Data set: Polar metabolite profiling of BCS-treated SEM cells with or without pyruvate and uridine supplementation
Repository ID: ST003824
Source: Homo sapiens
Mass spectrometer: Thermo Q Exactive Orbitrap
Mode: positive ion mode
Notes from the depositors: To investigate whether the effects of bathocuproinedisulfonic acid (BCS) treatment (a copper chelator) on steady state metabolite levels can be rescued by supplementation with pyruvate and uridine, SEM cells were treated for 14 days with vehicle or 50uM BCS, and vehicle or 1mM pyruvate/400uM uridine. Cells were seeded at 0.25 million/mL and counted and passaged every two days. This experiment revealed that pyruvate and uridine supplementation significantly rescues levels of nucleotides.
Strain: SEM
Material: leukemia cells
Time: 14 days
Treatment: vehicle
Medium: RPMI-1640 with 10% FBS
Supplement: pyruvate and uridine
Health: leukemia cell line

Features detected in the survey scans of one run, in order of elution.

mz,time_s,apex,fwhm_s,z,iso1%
149.070,155,3.9e5,12,-,-
169.133,155,2.2e5,18,-,-
199.096,155,1.9e5,30,-,-
213.123,156,7.5e4,26,-,-
155.070,156,5.7e4,106,-,-
116.107,156,4.6e4,35,-,-
435.079,156,3.9e4,12,-,-
208.015,158,3.2e5,27,1,13
681.475,158,7.6e4,131,-,-
197.092,158,4.1e4,11,-,-
283.189,159,5.0e4,51,-,-
758.212,159,4.3e4,15,-,-
445.381,159,4.2e4,24,-,-
87.104,159,4.0e4,21,-,-
193.097,161,5.9e4,14,-,-
299.950,161,5.6e4,17,-,-
144.102,161,5.3e4,54,-,-
201.123,161,4.6e4,14,-,-
277.199,161,4.1e4,24,-,-
332.329,162,3.7e5,27,1,30
210.012,162,1.1e5,26,-,-
229.070,162,8.1e4,12,-,-
107.070,162,5.6e4,38,-,-
258.096,162,4.3e4,18,-,-
291.252,162,4.0e4,18,-,-
89.059,164,3.8e5,17,-,-
127.050,164,3.1e5,12,-,-
170.044,164,2.7e5,17,-,-
188.055,164,1.8e5,20,-,-
125.071,164,1.7e5,81,-,-
214.071,164,7.9e4,21,-,-
116.016,164,4.9e4,9,-,-
268.959,165,3.9e5,41,1,11
647.454,165,1.2e5,144,-,-
165.048,165,1.1e5,15,-,-
228.047,165,9.8e4,17,-,-
294.053,165,6.9e4,91,-,-
514.929,165,5.7e4,30,-,-
110.060,165,4.9e4,29,-,-
130.086,167,3.7e5,20,-,-
100.075,167,2.2e5,54,-,-
124.063,167,1.3e5,17,-,-
284.933,167,9.7e4,38,-,-
247.087,167,7.3e4,117,-,-
95.060,167,6.0e4,14,-,-
343.293,167,4.6e4,27,-,-
461.205,167,4.5e4,24,-,-
206.138,168,2.3e5,17,-,-
568.988,168,1.8e5,23,1,29
171.076,168,6.1e4,17,-,-
300.143,168,4.3e4,20,-,-
281.139,170,5.9e4,98,-,-
91.054,170,5.5e4,68,-,-
388.252,170,4.8e4,24,-,-
136.100,170,3.9e4,8,-,-
366.073,171,2.1e5,33,-,-
131.081,171,1.1e5,12,-,-
206.066,171,1.1e5,11,-,-
86.060,171,1.0e5,113,-,-
386.975,171,6.3e4,15,-,-
448.990,171,5.5e4,18,-,-
339.343,171,4.1e4,12,-,-
256.081,171,4.0e4,9,-,-
298.095,173,4.5e5,15,1,12
157.169,173,2.2e5,54,-,-
299.086,173,8.3e4,14,-,-
433.029,173,6.9e4,21,-,-
136.075,173,4.9e4,44,-,-
151.111,173,4.8e4,75,-,-
234.148,173,4.4e4,14,-,-
296.097,174,3.9e5,14,-,-
265.070,174,2.2e5,11,-,-
197.044,174,1.4e5,18,-,-
213.087,174,1.1e5,15,-,-
169.097,174,8.8e4,44,-,-
142.049,174,8.4e4,9,-,-
96.044,174,6.5e4,9,-,-
199.107,174,6.5e4,15,-,-
347.079,174,4.2e4,14,-,-
101.071,174,4.1e4,20,-,-
326.252,174,4.0e4,39,-,-
149.071,176,3.8e5,48,-,-
202.180,176,2.7e5,27,-,-
208.154,176,2.2e5,17,-,-
190.097,176,2.1e5,21,-,-
174.076,176,8.5e4,18,-,-
132.065,176,7.8e4,15,-,-
202.107,176,7.1e4,69,-,-
217.092,176,5.5e4,14,-,-
72.044,176,4.8e4,18,-,-
227.127,176,4.4e4,20,-,-
166.090,176,4.2e4,11,-,-
283.174,176,4.2e4,17,-,-
182.092,176,4.1e4,9,-,-
102.091,176,3.9e4,15,-,-
118.050,177,1.8e5,12,-,-
137.071,177,1.5e5,12,-,-
128.051,177,1.2e5,11,-,-
113.071,177,8.9e4,9,-,-
273.060,177,4.9e4,8,-,-
